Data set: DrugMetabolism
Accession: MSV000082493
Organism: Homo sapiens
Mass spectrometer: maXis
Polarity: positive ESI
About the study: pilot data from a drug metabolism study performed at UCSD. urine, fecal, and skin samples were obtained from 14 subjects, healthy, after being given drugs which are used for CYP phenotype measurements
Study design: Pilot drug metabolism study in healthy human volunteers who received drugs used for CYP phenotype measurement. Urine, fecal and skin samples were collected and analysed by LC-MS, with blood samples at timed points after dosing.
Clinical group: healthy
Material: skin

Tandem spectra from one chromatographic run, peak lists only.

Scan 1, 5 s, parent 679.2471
243.0874 52
261.1112 54
321.0166 70
337.1059 603
338.1026 215
365.1370 999
366.1389 141
447.2225 54
498.8163 46
501.8407 70
523.9760 41
561.4241 98
586.6100 65
590.9473 41
653.1092 63
669.1791 44

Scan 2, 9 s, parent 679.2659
90.9729 44
337.1035 459
338.1162 137
365.1376 999
365.1884 49
366.1380 221
367.1364 42
482.7747 56
528.0181 40
540.7376 44
586.9161 40

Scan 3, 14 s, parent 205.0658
81.0303 14
83.0543 24
112.0840 20
129.0222 17
129.0719 17
130.0462 32
135.0296 23
142.0386 15
143.0082 32
144.0313 41
144.1120 29
146.0431 20
146.0797 26
146.9693 20
147.0369 15
148.0312 16
148.0643 25
153.0358 29
159.0525 23
161.1079 16
162.0455 29
171.0070 22
173.0129 19
174.0299 16
175.0281 17
183.0503 19
185.0352 35
186.0421 20
186.0834 27
187.0879 27
188.0558 23
192.0520 32
201.0591 23
202.0588 20
203.0510 266
205.0649 999

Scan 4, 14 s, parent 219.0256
84.0393 40
86.0954 26
99.0408 21
102.0523 31
105.0325 19
116.9843 40
117.0511 21
120.0608 65
126.0474 25
128.9822 20
137.0297 28
137.0737 20
140.1048 24
148.0564 51
158.1254 23
160.0591 26
172.0978 22
174.1093 28
182.0422 22
186.0780 21
189.0857 23
191.0414 53
194.0327 25
196.0547 24
200.0452 148
200.1074 61
201.0379 25
201.0835 85
201.1293 25
202.0704 36
202.1043 53
208.0390 22
209.0463 103
217.1025 25
217.1326 40
219.0262 999

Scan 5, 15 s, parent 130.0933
84.0393 65
84.0767 34
112.0831 749
130.0928 999

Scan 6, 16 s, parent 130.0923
84.0399 94
84.0748 133
112.0832 486
130.0934 999

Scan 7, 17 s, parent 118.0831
117.9579 115
118.0827 999

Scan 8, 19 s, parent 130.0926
84.0376 67
84.0750 38
112.0829 624
113.0895 27
130.0932 999

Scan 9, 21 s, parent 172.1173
84.0396 25
111.0367 34
112.0825 470
113.0891 40
126.0502 24
127.0554 29
128.1018 28
128.9443 69
129.1104 32
140.0183 54
146.1176 65
152.0178 38
152.9289 32
154.9280 23
155.0979 25
157.1236 36
172.1163 999

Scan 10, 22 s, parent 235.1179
81.0357 76
95.0336 88
101.0150 85
113.0153 111
131.9678 50
133.0968 93
141.0494 79
146.0358 70
147.0590 70
148.0529 88
150.0583 85
155.9700 55
159.1156 53
170.9998 61
172.0582 79
173.1222 85
174.1120 99
188.0897 73
188.1249 114
189.1118 47
192.9979 50
194.0918 79
206.9346 61
207.1203 114
211.1177 96
215.0221 55
216.0971 67
233.0760 85
235.1185 999

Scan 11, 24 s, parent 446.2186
86.0910 154
132.0987 999
133.1028 104

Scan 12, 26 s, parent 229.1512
86.0929 129
105.0296 117
113.9578 247
118.9413 148
143.0893 117
149.0554 999
167.0455 173
176.0713 129
184.0099 222
184.0618 117
186.9523 111
211.1201 166
215.0132 99
224.8936 117
224.9894 123

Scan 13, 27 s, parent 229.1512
121.0588 86
124.9462 79
127.0438 69
131.9733 96
132.0964 76
135.9397 63
142.0850 171
149.0597 201
156.0678 69
169.0010 86
169.0496 76
169.0803 69
170.1286 82
171.0603 56
178.9071 56
179.0037 105
182.0253 82
183.0206 86
186.9550 112
187.1154 99
191.1174 53
201.8702 53
204.9643 148
205.0111 76
208.9882 69
210.0840 89
229.1528 999

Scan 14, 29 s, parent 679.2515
179.0654 61
337.1064 841
338.1077 70
365.0986 82
365.1381 999
366.1414 319
367.1440 70
431.1140 49
473.5153 51
482.4027 74
494.9847 41
497.0927 47
632.8596 45
645.0775 57
646.9762 51

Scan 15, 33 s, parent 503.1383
159.0003 76
163.0550 28
189.0127 36
199.0959 31
227.0226 28
260.0597 36
262.1024 28
273.0677 34
275.0831 28
280.8874 28
293.0001 26
297.0817 28
307.9662 43
308.0677 37
310.9689 28
317.0979 45
325.0882 110
325.1197 31
327.0233 39
331.0321 25
333.9610 29
337.1026 29
340.0918 92
341.0866 172
342.0858 25
354.9858 25
361.0761 31
388.9919 29
389.1508 33
392.0873 31
394.9308 26
417.0617 28
503.1391 999

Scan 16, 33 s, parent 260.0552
81.0288 581
97.0256 488
98.9816 767
108.9497 674
109.0290 488
113.0305 627
127.0673 395
137.0097 534
142.9354 534
145.0598 534
171.0540 488
172.9393 581
173.0103 952
176.0137 627
179.0330 883
181.0879 558
181.1190 581
192.0229 395
195.0612 627
197.9802 604
198.9893 558
199.0902 465
201.0797 860
202.0638 465
209.0309 906
212.0610 558
218.9965 534
237.0595 488
241.0713 999
243.0918 418
244.9320 558
245.0769 627
260.0558 790

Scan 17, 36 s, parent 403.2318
105.0326 183
147.0715 86
155.0294 66
158.0855 59
163.0712 76
165.0932 69
197.0267 66
208.1279 55
211.1017 80
215.0561 69
233.0792 69
234.9893 83
241.1057 76
253.0739 73
257.1635 173
275.1265 80
288.9508 62
293.0567 83
297.2805 97
304.9957 83
305.0695 69
311.1894 55
316.9868 62
337.1028 73
343.0220 83
385.2034 121
394.1958 100
403.2261 999

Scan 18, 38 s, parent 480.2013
99.0438 47
120.0786 385
127.0391 71
150.0619 47
158.9797 52
166.0843 999
167.0873 150
168.0856 63
173.0676 60
186.0650 52
201.0056 73
233.0888 55
247.0519 45
259.0994 47
260.9360 42
261.1088 71
279.9551 47
282.9868 50
298.0049 68
299.0403 68
304.9646 68
318.0458 58
337.1022 194
338.1083 63
366.1447 52
380.2131 50
427.8983 55
458.0893 73
460.2030 52
478.1270 81

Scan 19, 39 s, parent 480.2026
120.0762 300
131.0475 50
148.0561 43
165.9971 46
166.0827 999
167.0865 147
184.0871 59
262.9523 46
263.0498 53
273.0815 53
337.1095 179
360.0738 50
407.0513 53

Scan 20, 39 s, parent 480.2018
120.0769 452
121.0815 45
166.0849 999
167.0904 144
199.0939 43
246.0102 50
287.1081 45
298.1303 45
309.0509 53
311.2195 41
321.9316 55
328.1716 43
331.9624 46
337.1048 124
362.9612 41
389.1423 43
440.9779 43

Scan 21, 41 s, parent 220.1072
80.0211 42
105.0306 76
132.0965 59
170.9496 64
173.1339 64
176.1160 999
177.1165 100
185.9848 66
195.0235 95
195.9682 76
200.0509 59
201.1216 53
203.0890 66
208.0518 72
209.0601 64
213.9709 45
216.9773 42
220.1083 197

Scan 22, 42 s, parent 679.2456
316.9553 86
337.1046 547
338.1090 120
353.9056 45
365.1362 999
366.1413 197
473.1039 44
477.9917 49
517.1003 51
581.5258 51

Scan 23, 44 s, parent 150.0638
105.0286 710
106.0271 152
132.0980 127
141.0886 117
150.0626 999

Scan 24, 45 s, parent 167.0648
83.0435 72
84.9525 254
109.0182 74
120.0751 121
125.0189 87
125.9891 80
127.0709 80
132.0290 72
135.0270 69
139.1098 46
150.0852 48
162.0120 89
162.9946 46
163.0235 52
167.0679 999

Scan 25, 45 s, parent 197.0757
98.9912 68
123.1073 72
136.0262 99
144.9556 92
151.0727 85
155.9301 78
158.9640 68
167.9684 89
169.0361 99
172.9451 61
176.0156 61
191.0237 116
197.0746 999

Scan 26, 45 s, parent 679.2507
309.0173 42
337.1024 438
337.1587 69
338.1156 159
348.9772 50
358.9803 48
365.0895 42
365.1379 999
366.1365 161
366.1823 83
422.9499 48
433.1006 71
433.2819 75
445.4387 50
460.0633 67
488.9848 44
549.0684 50
573.8282 65
576.4659 111
600.0658 46

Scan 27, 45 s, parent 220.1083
105.0259 45
132.0988 170
173.1261 129
176.1158 999
201.1177 50
220.1050 355

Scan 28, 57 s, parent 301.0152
85.0243 48
119.0914 51
153.0783 55
168.0528 48
185.0824 53
186.0848 121
204.0089 41
221.0590 999
222.0554 196
223.0576 273
256.0205 46
292.0887 41
301.0168 106

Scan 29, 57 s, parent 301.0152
185.0819 102
186.0862 232
221.0581 999
222.0590 161
223.0548 253

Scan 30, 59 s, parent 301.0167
157.0811 78
185.0743 72
186.0888 304
204.0353 55
221.0579 999
222.0607 238
223.0515 169
